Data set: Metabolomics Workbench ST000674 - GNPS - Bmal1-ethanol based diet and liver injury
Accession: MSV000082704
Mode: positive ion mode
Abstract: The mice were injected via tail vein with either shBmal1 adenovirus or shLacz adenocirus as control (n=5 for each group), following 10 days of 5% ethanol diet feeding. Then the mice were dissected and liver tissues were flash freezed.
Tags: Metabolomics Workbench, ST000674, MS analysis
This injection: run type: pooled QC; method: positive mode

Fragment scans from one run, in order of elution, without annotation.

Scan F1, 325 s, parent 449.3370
mass 59.063; I 51
mass 151.025; I 2
mass 165.088; I 10
mass 166.090; I 5
mass 291.192; I 3
mass 419.239; I 10
mass 431.380; I 33
mass 431.400; I 2
mass 449.341; I 100

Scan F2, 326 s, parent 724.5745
mass 540.474; I 14
mass 541.479; I 66
mass 664.465; I 11
mass 665.471; I 100

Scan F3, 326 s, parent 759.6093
mass 184.073; I 34
mass 701.559; I 100

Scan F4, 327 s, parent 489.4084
mass 59.064; I 17
mass 99.095; I 4
mass 429.369; I 4
mass 429.390; I 1
mass 489.405; I 100

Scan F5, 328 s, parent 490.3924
mass 59.064; I 4
mass 88.116; I 2
mass 100.113; I 39
mass 165.090; I 15
mass 431.349; I 4
mass 490.395; I 100

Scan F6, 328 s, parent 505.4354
mass 59.063; I 37
mass 115.087; I 1
mass 219.179; I 1
mass 470.375; I 2
mass 487.389; I 2
mass 505.440; I 100

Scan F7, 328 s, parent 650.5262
mass 259.206; I 3
mass 261.222; I 4
mass 333.240; I 4
mass 335.260; I 6
mass 337.272; I 10
mass 339.298; I 3
mass 597.487; I 24
mass 615.497; I 100
mass 633.362; I 3
mass 650.531; I 23

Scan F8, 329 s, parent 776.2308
mass 223.062; I 6
mass 281.051; I 16
mass 341.020; I 17
mass 355.070; I 38
mass 371.102; I 41
mass 429.090; I 23
mass 445.121; I 23
mass 503.109; I 15
mass 741.203; I 14
mass 776.232; I 100

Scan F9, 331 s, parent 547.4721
mass 83.088; I 10
mass 97.077; I 16
mass 100.113; I 100
mass 101.115; I 44
mass 165.090; I 9
mass 429.373; I 13
mass 488.279; I 38
mass 489.249; I 17
mass 530.330; I 14
mass 530.376; I 14

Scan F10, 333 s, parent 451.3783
mass 151.076; I 13
mass 165.091; I 15
mass 177.089; I 17
mass 179.108; I 8
mass 279.193; I 9
mass 307.227; I 10
mass 373.313; I 10
mass 391.320; I 21
mass 409.330; I 39
mass 451.380; I 100

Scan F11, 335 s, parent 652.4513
mass 101.108; I 5
mass 102.128; I 51
mass 339.273; I 5
mass 439.207; I 22
mass 495.270; I 11
mass 495.280; I 4
mass 551.322; I 7
mass 599.490; I 10
mass 617.508; I 100
mass 635.372; I 10

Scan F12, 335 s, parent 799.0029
mass 184.073; I 100
mass 219.178; I 5
mass 391.286; I 8
mass 780.568; I 14
mass 799.010; I 17

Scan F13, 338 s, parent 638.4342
mass 88.114; I 12
mass 279.116; I 4
mass 335.183; I 5
mass 453.122; I 8
mass 509.185; I 21
mass 565.249; I 12
mass 621.311; I 100
mass 638.434; I 55

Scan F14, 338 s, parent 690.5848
mass 184.074; I 100
mass 185.077; I 20
mass 672.555; I 4

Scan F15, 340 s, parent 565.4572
mass 59.064; I 26
mass 177.090; I 3
mass 429.375; I 20
mass 487.426; I 2
mass 489.396; I 72
mass 505.440; I 4
mass 547.454; I 2
mass 550.403; I 2
mass 565.460; I 100

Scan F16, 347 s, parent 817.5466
mass 184.072; I 9
mass 219.174; I 31
mass 470.228; I 12
mass 526.295; I 6
mass 632.340; I 7
mass 688.393; I 9
mass 730.534; I 36
mass 744.447; I 9
mass 759.576; I 6
mass 817.551; I 100

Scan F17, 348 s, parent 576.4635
mass 105.002; I 5
mass 345.210; I 13
mass 531.408; I 100
mass 544.469; I 3
mass 576.468; I 36

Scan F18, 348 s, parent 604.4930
mass 74.097; I 23
mass 88.114; I 1
mass 105.000; I 1
mass 214.166; I 6
mass 531.406; I 34
mass 604.500; I 100

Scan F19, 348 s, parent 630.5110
mass 100.114; I 16
mass 273.193; I 15
mass 345.197; I 5
mass 345.209; I 5
mass 469.363; I 4
mass 493.487; I 4
mass 493.507; I 24
mass 521.482; I 14
mass 531.411; I 100
mass 613.522; I 13

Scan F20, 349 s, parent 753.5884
mass 146.983; I 11
mass 184.074; I 19
mass 547.473; I 5
mass 548.479; I 16
mass 569.457; I 12
mass 570.457; I 68
mass 693.441; I 8
mass 694.448; I 100

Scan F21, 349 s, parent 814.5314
mass 184.074; I 16
mass 631.462; I 5
mass 673.524; I 6
mass 729.488; I 5
mass 753.496; I 3
mass 756.556; I 57
mass 756.593; I 3
mass 796.617; I 17
mass 796.649; I 3
mass 814.543; I 100

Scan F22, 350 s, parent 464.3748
mass 74.098; I 44
mass 165.090; I 22
mass 343.015; I 17
mass 404.361; I 11
mass 405.373; I 100
mass 429.363; I 20
mass 429.382; I 31
mass 431.386; I 62
mass 447.352; I 20
mass 464.375; I 86

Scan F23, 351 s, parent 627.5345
mass 135.114; I 1
mass 261.218; I 1
mass 313.274; I 3
mass 314.281; I 1
mass 335.253; I 3
mass 336.257; I 1
mass 341.307; I 10
mass 574.492; I 10
mass 592.496; I 7
mass 627.534; I 100

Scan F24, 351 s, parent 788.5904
mass 184.073; I 15
mass 647.503; I 14
mass 730.536; I 100
mass 788.584; I 46

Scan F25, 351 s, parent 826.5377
mass 184.073; I 8
mass 643.470; I 10
mass 767.458; I 12
mass 808.586; I 28
mass 826.544; I 100

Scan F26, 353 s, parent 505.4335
mass 59.064; I 13
mass 139.072; I 7
mass 403.370; I 4
mass 429.378; I 2
mass 445.362; I 11
mass 445.394; I 7
mass 447.377; I 46
mass 469.439; I 9
mass 505.437; I 100

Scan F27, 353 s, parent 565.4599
mass 59.064; I 46
mass 120.997; I 62
mass 362.203; I 33
mass 445.371; I 36
mass 489.380; I 84
mass 489.404; I 28
mass 489.452; I 66
mass 548.313; I 40
mass 548.409; I 100
mass 550.405; I 65

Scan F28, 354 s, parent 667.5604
mass 59.063; I 13
mass 184.075; I 2
mass 217.122; I 1
mass 369.352; I 11
mass 370.355; I 22
mass 622.313; I 6
mass 622.337; I 3
mass 632.516; I 6
mass 650.508; I 9
mass 667.561; I 100

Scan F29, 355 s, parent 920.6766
mass 184.076; I 4
mass 520.501; I 9
mass 762.562; I 5
mass 780.566; I 14
mass 816.492; I 6
mass 833.596; I 8
mass 844.615; I 7
mass 844.647; I 3
mass 862.645; I 10
mass 920.667; I 100

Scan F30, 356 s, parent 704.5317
mass 125.000; I 5
mass 184.073; I 100
mass 185.076; I 35
mass 686.568; I 8

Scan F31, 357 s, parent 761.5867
mass 184.073; I 27
mass 703.575; I 100
mass 761.591; I 34

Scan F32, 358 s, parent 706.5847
mass 125.000; I 1
mass 184.073; I 28
mass 185.077; I 13
mass 186.078; I 11
mass 187.081; I 2
mass 688.575; I 1
mass 706.585; I 100

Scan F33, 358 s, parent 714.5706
mass 184.074; I 40
mass 542.489; I 24
mass 573.487; I 49
mass 666.486; I 43
mass 703.575; I 100
mass 704.576; I 10

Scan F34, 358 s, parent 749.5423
mass 184.072; I 6
mass 346.007; I 4
mass 476.303; I 7
mass 521.497; I 5
mass 542.498; I 19
mass 666.477; I 7
mass 666.501; I 4
mass 690.496; I 11
mass 725.560; I 8
mass 749.537; I 100

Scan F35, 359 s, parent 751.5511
mass 184.074; I 62
mass 185.071; I 8
mass 185.084; I 12
mass 359.266; I 4
mass 360.265; I 18
mass 610.483; I 100
mass 725.547; I 18

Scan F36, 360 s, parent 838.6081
mass 184.073; I 13
mass 780.553; I 100
mass 820.619; I 5
mass 838.606; I 22

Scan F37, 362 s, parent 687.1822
mass 223.064; I 9
mass 281.052; I 17
mass 282.052; I 13
mass 355.071; I 39
mass 356.070; I 48
mass 371.102; I 25
mass 372.104; I 34
mass 429.089; I 7
mass 430.092; I 10
mass 687.183; I 100

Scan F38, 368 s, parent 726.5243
mass 119.087; I 5
mass 542.490; I 11
mass 543.494; I 59
mass 585.497; I 4
mass 666.483; I 9
mass 667.487; I 100
mass 681.474; I 12

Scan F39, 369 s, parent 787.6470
mass 184.073; I 36
mass 185.077; I 3
mass 729.593; I 100

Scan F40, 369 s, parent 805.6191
mass 146.982; I 7
mass 184.073; I 41
mass 600.506; I 14
mass 621.482; I 12
mass 622.489; I 90
mass 745.476; I 11
mass 746.483; I 100
mass 782.569; I 5

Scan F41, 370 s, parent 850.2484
mass 266.999; I 4
mass 281.050; I 9
mass 341.019; I 10
mass 355.069; I 40
mass 371.101; I 29
mass 429.091; I 20
mass 445.118; I 19
mass 503.101; I 7
mass 815.220; I 16
mass 850.252; I 100

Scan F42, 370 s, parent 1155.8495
mass 692.503; I 15
mass 725.556; I 100
mass 745.486; I 14
mass 751.573; I 92
mass 752.573; I 22
mass 753.564; I 15
mass 778.528; I 23
mass 804.527; I 15
mass 804.554; I 83
mass 805.555; I 13

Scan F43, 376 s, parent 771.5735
mass 184.073; I 19
mass 185.076; I 3
mass 580.537; I 5
mass 581.543; I 4
mass 582.545; I 14
mass 754.558; I 1
mass 771.575; I 100

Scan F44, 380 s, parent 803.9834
mass 146.982; I 3
mass 184.073; I 50
mass 185.079; I 4
mass 599.507; I 7
mass 621.487; I 92
mass 745.476; I 100
mass 758.580; I 6
mass 782.570; I 72
mass 783.577; I 73
mass 784.580; I 25

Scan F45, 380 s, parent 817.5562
mass 184.074; I 25
mass 185.076; I 5
mass 758.567; I 11
mass 759.574; I 100
mass 782.563; I 7
mass 783.572; I 5
mass 784.593; I 4

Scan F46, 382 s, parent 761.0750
mass 125.001; I 4
mass 184.074; I 100
mass 185.077; I 32
mass 186.079; I 16

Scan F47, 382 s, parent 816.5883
mass 184.073; I 16
mass 758.568; I 100

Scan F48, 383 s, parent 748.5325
mass 184.072; I 7
mass 359.259; I 18
mass 361.275; I 14
mass 388.262; I 10
mass 390.278; I 12
mass 482.267; I 2
mass 484.282; I 2
mass 510.366; I 2
mass 607.507; I 19
mass 748.527; I 100

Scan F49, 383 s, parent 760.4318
mass 125.001; I 5
mass 184.073; I 100
mass 185.076; I 50
mass 186.078; I 24
mass 758.141; I 6

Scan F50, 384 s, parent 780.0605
mass 184.073; I 61
mass 185.075; I 8
mass 575.504; I 6
mass 597.486; I 30
mass 721.479; I 36
mass 758.569; I 71
mass 759.570; I 100
mass 760.573; I 42

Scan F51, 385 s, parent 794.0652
mass 184.073; I 100
mass 185.078; I 10
mass 605.560; I 10
mass 622.489; I 9
mass 758.565; I 26
mass 759.563; I 15
mass 761.576; I 16
mass 780.540; I 20
mass 782.559; I 13
mass 783.574; I 15

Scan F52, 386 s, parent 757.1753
mass 125.000; I 6
mass 184.074; I 100
mass 185.075; I 10
mass 732.610; I 3
mass 733.541; I 7
mass 754.522; I 4
mass 755.579; I 3

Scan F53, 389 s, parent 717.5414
mass 184.074; I 95
mass 575.504; I 7
mass 576.507; I 100

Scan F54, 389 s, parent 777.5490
mass 184.075; I 3
mass 478.331; I 10
mass 502.331; I 11
mass 575.500; I 4
mass 636.542; I 1
mass 649.426; I 5
mass 664.280; I 1
mass 758.570; I 3
mass 759.577; I 1
mass 777.542; I 100

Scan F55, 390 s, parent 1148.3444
mass 184.073; I 6
mass 597.483; I 3
mass 721.472; I 6
mass 758.570; I 65
mass 759.583; I 5
mass 780.547; I 100
mass 781.557; I 5
mass 1148.342; I 24

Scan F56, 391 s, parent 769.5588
mass 184.074; I 35
mass 575.508; I 4
mass 580.543; I 4
mass 597.486; I 13
mass 627.529; I 4
mass 628.528; I 18
mass 721.480; I 18
mass 758.570; I 100
mass 759.573; I 7

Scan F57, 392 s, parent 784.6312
mass 86.099; I 4
mass 125.001; I 8
mass 184.073; I 100
mass 185.075; I 5
mass 522.356; I 5
mass 782.075; I 10

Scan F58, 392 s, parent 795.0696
mass 184.074; I 91
mass 758.569; I 72
mass 759.574; I 57
mass 780.549; I 80
mass 781.557; I 72
mass 782.566; I 33
mass 783.574; I 21
mass 784.585; I 100
mass 785.588; I 58
mass 795.061; I 28

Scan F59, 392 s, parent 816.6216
mass 184.074; I 16
mass 758.571; I 100
mass 816.613; I 29

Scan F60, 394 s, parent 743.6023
mass 184.074; I 10
mass 601.520; I 8
mass 602.524; I 100

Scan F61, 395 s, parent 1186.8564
mass 758.569; I 39
mass 780.549; I 37
mass 784.586; I 49
mass 785.591; I 22
mass 806.565; I 62
mass 807.571; I 35
mass 808.584; I 36
mass 830.568; I 35
mass 831.572; I 19
mass 1186.852; I 100

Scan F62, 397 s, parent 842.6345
mass 184.073; I 13
mass 784.586; I 100
mass 842.635; I 21

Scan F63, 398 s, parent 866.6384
mass 184.073; I 12
mass 808.584; I 100
mass 848.656; I 5
mass 866.643; I 23

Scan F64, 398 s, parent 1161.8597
mass 184.072; I 24
mass 731.606; I 43
mass 754.598; I 27
mass 758.565; I 56
mass 780.555; I 59
mass 784.586; I 79
mass 785.582; I 31
mass 806.571; I 45
mass 807.573; I 33
mass 1161.858; I 100

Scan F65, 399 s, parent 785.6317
mass 86.098; I 3
mass 125.000; I 9
mass 184.073; I 100
mass 185.076; I 42
mass 783.074; I 11

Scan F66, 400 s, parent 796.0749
mass 184.074; I 100
mass 623.501; I 9
mass 624.511; I 7
mass 747.495; I 13
mass 748.491; I 8
mass 766.574; I 4
mass 784.582; I 68
mass 785.588; I 58
mass 786.598; I 4
mass 796.075; I 11

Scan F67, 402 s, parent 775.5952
mass 184.074; I 18
mass 185.076; I 6
mass 186.078; I 5
mass 385.276; I 74
mass 386.278; I 100
mass 390.278; I 49
mass 391.280; I 42
mass 509.287; I 7
mass 634.526; I 52
mass 757.541; I 6

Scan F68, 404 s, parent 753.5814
mass 570.523; I 16
mass 612.535; I 2
mass 694.514; I 29
mass 753.587; I 100

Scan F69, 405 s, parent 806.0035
mass 184.074; I 61
mass 601.526; I 5
mass 622.489; I 3
mass 623.503; I 23
mass 747.492; I 31
mass 784.584; I 100
mass 785.592; I 26
mass 786.589; I 8

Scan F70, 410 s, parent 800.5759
mass 184.073; I 40
mass 185.076; I 5
mass 385.275; I 9
mass 416.292; I 5
mass 659.544; I 4
mass 742.575; I 100
mass 768.590; I 6
mass 772.584; I 5
mass 773.588; I 4
mass 790.573; I 5

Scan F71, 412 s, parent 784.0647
mass 184.074; I 100
mass 724.503; I 4

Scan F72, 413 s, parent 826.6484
mass 184.074; I 23
mass 766.595; I 4
mass 768.588; I 100
mass 808.585; I 6

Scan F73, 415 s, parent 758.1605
mass 184.074; I 100

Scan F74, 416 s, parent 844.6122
mass 184.074; I 18
mass 744.586; I 1
mass 760.582; I 2
mass 761.591; I 12
mass 786.602; I 12
mass 834.607; I 1
mass 835.615; I 2
mass 836.607; I 3
mass 837.608; I 1
mass 844.621; I 100

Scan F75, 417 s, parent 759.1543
mass 125.000; I 4
mass 184.074; I 100
mass 185.076; I 9
mass 756.553; I 4

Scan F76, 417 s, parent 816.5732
mass 184.074; I 5
mass 611.551; I 2
mass 633.522; I 3
mass 675.541; I 1
mass 757.513; I 11
mass 757.548; I 3
mass 758.571; I 14
mass 816.585; I 100

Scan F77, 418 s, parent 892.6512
mass 184.073; I 12
mass 760.586; I 3
mass 761.592; I 12
mass 834.601; I 100
mass 874.689; I 5

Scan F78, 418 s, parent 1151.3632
mass 184.073; I 12
mass 599.500; I 5
mass 723.496; I 8
mass 760.586; I 98
mass 761.580; I 9
mass 761.611; I 3
mass 782.568; I 100
mass 783.563; I 13
mass 808.607; I 6
mass 1151.362; I 46

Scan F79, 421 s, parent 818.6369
mass 184.073; I 57
mass 677.546; I 4
mass 760.583; I 100
mass 810.600; I 92

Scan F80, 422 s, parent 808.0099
mass 184.073; I 82
mass 185.075; I 9
mass 506.373; I 6
mass 625.521; I 21
mass 749.507; I 13
mass 786.602; I 100
mass 787.607; I 98
mass 788.604; I 38

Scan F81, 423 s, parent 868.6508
mass 184.073; I 11
mass 810.600; I 100
mass 868.652; I 18

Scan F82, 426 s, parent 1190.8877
mass 184.073; I 10
mass 625.519; I 4
mass 749.508; I 11
mass 786.601; I 79
mass 787.606; I 37
mass 808.579; I 100
mass 809.583; I 47
mass 810.598; I 14
mass 1190.883; I 51

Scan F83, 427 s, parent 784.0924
mass 125.000; I 3
mass 184.073; I 100
mass 185.073; I 3
mass 782.578; I 3

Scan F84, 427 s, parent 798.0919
mass 184.073; I 59
mass 185.076; I 4
mass 625.519; I 12
mass 626.518; I 9
mass 749.514; I 14
mass 750.510; I 14
mass 786.601; I 100
mass 787.605; I 89
mass 788.604; I 4
mass 798.091; I 20

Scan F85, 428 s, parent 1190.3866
mass 184.073; I 6
mass 625.522; I 4
mass 749.509; I 10
mass 786.600; I 63
mass 787.607; I 6
mass 808.581; I 100
mass 809.584; I 6
mass 1190.382; I 37

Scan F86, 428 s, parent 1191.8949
mass 184.074; I 14
mass 750.514; I 4
mass 786.603; I 100
mass 787.601; I 70
mass 788.608; I 26
mass 808.582; I 44
mass 809.583; I 50
mass 810.591; I 50
mass 811.604; I 17
mass 1191.885; I 66

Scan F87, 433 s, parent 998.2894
mass 267.000; I 3
mass 281.051; I 7
mass 341.016; I 9
mass 355.071; I 18
mass 371.103; I 20
mass 429.088; I 16
mass 445.119; I 14
mass 503.111; I 9
mass 963.252; I 11
mass 998.277; I 100

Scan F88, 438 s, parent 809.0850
mass 146.983; I 8
mass 184.075; I 100
mass 603.533; I 10
mass 625.516; I 43
mass 626.522; I 14
mass 749.512; I 54
mass 750.521; I 22
mass 786.602; I 29
mass 787.605; I 35
mass 809.083; I 8

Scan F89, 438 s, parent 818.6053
mass 184.074; I 16
mass 550.324; I 1
mass 656.619; I 1
mass 758.501; I 1
mass 759.527; I 2
mass 760.584; I 11
mass 818.607; I 100

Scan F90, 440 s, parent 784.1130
mass 184.073; I 100
mass 185.076; I 10
mass 598.564; I 8
mass 722.534; I 19
mass 722.566; I 13
mass 758.583; I 17
mass 759.597; I 8
mass 759.640; I 38
mass 781.605; I 60
mass 784.109; I 28

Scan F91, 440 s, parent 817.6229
mass 184.074; I 17
mass 185.074; I 1
mass 186.077; I 1
mass 465.344; I 1
mass 758.514; I 7
mass 759.540; I 1
mass 759.572; I 5
mass 759.642; I 21
mass 799.665; I 3
mass 817.628; I 100

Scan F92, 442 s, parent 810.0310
mass 184.073; I 100
mass 185.081; I 7
mass 604.534; I 8
mass 626.512; I 14
mass 750.508; I 20
mass 785.650; I 10
mass 787.592; I 9
mass 788.605; I 10
mass 807.630; I 15
mass 807.662; I 5

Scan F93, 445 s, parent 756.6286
mass 184.073; I 18
mass 236.237; I 21
mass 264.269; I 5
mass 558.560; I 9
mass 576.573; I 42
mass 594.581; I 6
mass 613.560; I 6
mass 614.555; I 8
mass 615.563; I 67
mass 738.622; I 100

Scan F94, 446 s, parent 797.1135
mass 184.074; I 100
mass 655.566; I 11
mass 656.566; I 7
mass 722.546; I 6
mass 748.556; I 4
mass 759.639; I 21
mass 781.618; I 32
mass 785.653; I 10
mass 786.599; I 13
mass 797.106; I 24

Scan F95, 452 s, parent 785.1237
mass 184.074; I 100
mass 601.513; I 3
mass 725.509; I 4
mass 748.559; I 4
mass 762.599; I 12
mass 763.607; I 4
mass 767.649; I 3
mass 781.629; I 3

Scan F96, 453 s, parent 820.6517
mass 184.074; I 22
mass 762.601; I 100

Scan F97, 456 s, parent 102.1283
mass 58.068; I 12
mass 60.048; I 71
mass 60.085; I 17
mass 72.084; I 2
mass 74.099; I 8
mass 102.130; I 100

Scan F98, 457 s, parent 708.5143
mass 439.204; I 5
mass 495.264; I 16
mass 495.302; I 2
mass 551.328; I 22
mass 607.391; I 39
mass 663.449; I 66
mass 708.510; I 100

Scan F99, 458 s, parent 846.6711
mass 184.073; I 12
mass 788.615; I 100

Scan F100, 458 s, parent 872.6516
mass 184.073; I 12
mass 785.644; I 3
mass 789.596; I 1
mass 789.627; I 3
mass 813.578; I 2
mass 814.628; I 35
mass 872.653; I 100

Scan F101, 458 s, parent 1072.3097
mass 281.051; I 3
mass 341.016; I 5
mass 355.071; I 16
mass 371.101; I 16
mass 429.086; I 11
mass 445.120; I 11
mass 503.106; I 6
mass 1037.243; I 3
mass 1037.277; I 7
mass 1072.307; I 100

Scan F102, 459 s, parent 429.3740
mass 137.094; I 3
mass 163.111; I 4
mass 165.090; I 25
mass 177.086; I 4
mass 191.110; I 2
mass 201.126; I 2
mass 205.124; I 4
mass 219.137; I 3
mass 383.337; I 3
mass 429.373; I 100

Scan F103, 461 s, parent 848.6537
mass 184.073; I 16
mass 789.611; I 2
mass 790.620; I 11
mass 848.651; I 100

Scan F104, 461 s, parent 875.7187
mass 184.073; I 12
mass 788.617; I 100

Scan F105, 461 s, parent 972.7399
mass 264.270; I 12
mass 282.277; I 5
mass 612.608; I 11
mass 630.618; I 91
mass 648.633; I 15
mass 792.671; I 6
mass 954.715; I 97
mass 955.548; I 9
mass 955.601; I 3
mass 972.730; I 100

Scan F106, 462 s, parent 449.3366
mass 59.064; I 100
mass 162.949; I 4
mass 410.316; I 18
mass 419.316; I 80
mass 419.819; I 6
mass 449.339; I 81

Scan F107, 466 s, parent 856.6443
mass 184.072; I 12
mass 673.506; I 1
mass 673.529; I 1
mass 761.502; I 1
mass 791.554; I 1
mass 796.510; I 1
mass 796.636; I 3
mass 797.507; I 2
mass 798.636; I 23
mass 856.640; I 100

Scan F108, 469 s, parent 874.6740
mass 184.073; I 12
mass 185.077; I 1
mass 601.514; I 1
mass 787.605; I 4
mass 815.630; I 2
mass 816.634; I 17
mass 839.675; I 1
mass 874.667; I 100

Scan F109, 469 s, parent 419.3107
mass 127.152; I 3
mass 149.024; I 6
mass 162.947; I 11
mass 184.071; I 4
mass 250.255; I 6
mass 262.259; I 5
mass 275.160; I 4
mass 293.173; I 3
mass 410.306; I 11
mass 419.312; I 100

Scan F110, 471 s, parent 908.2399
mass 281.052; I 8
mass 341.018; I 7
mass 355.071; I 22
mass 371.101; I 20
mass 429.078; I 3
mass 429.097; I 6
mass 445.121; I 13
mass 519.145; I 5
mass 849.657; I 5
mass 908.236; I 100

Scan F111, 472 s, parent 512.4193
mass 89.062; I 7
mass 133.087; I 10
mass 177.115; I 5
mass 221.191; I 2
mass 239.151; I 3
mass 327.199; I 46
mass 495.370; I 2
mass 495.395; I 11
mass 495.485; I 3
mass 512.418; I 100

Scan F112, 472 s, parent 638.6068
mass 283.264; I 13
mass 311.294; I 12
mass 338.276; I 1
mass 339.290; I 1
mass 340.292; I 1
mass 603.527; I 13
mass 620.601; I 1
mass 621.313; I 2
mass 621.536; I 2
mass 638.609; I 100

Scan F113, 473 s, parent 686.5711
mass 271.233; I 3
mass 311.235; I 2
mass 313.256; I 12
mass 339.290; I 44
mass 341.302; I 10
mass 651.522; I 11
mass 651.543; I 20
mass 669.539; I 24
mass 669.573; I 4
mass 686.573; I 100

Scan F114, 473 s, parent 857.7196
mass 184.073; I 19
mass 799.664; I 100

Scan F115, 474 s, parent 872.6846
mass 184.073; I 19
mass 814.634; I 100

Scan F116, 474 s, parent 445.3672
mass 123.076; I 7
mass 123.117; I 7
mass 139.076; I 21
mass 193.085; I 10
mass 289.289; I 39
mass 307.300; I 50
mass 409.350; I 17
mass 417.379; I 7
mass 427.355; I 27
mass 445.371; I 100

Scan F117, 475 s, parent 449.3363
mass 59.065; I 38
mass 162.945; I 6
mass 410.306; I 13
mass 419.311; I 56
mass 419.825; I 8
mass 449.333; I 100

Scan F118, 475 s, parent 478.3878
mass 88.113; I 100
mass 418.326; I 11
mass 478.387; I 65
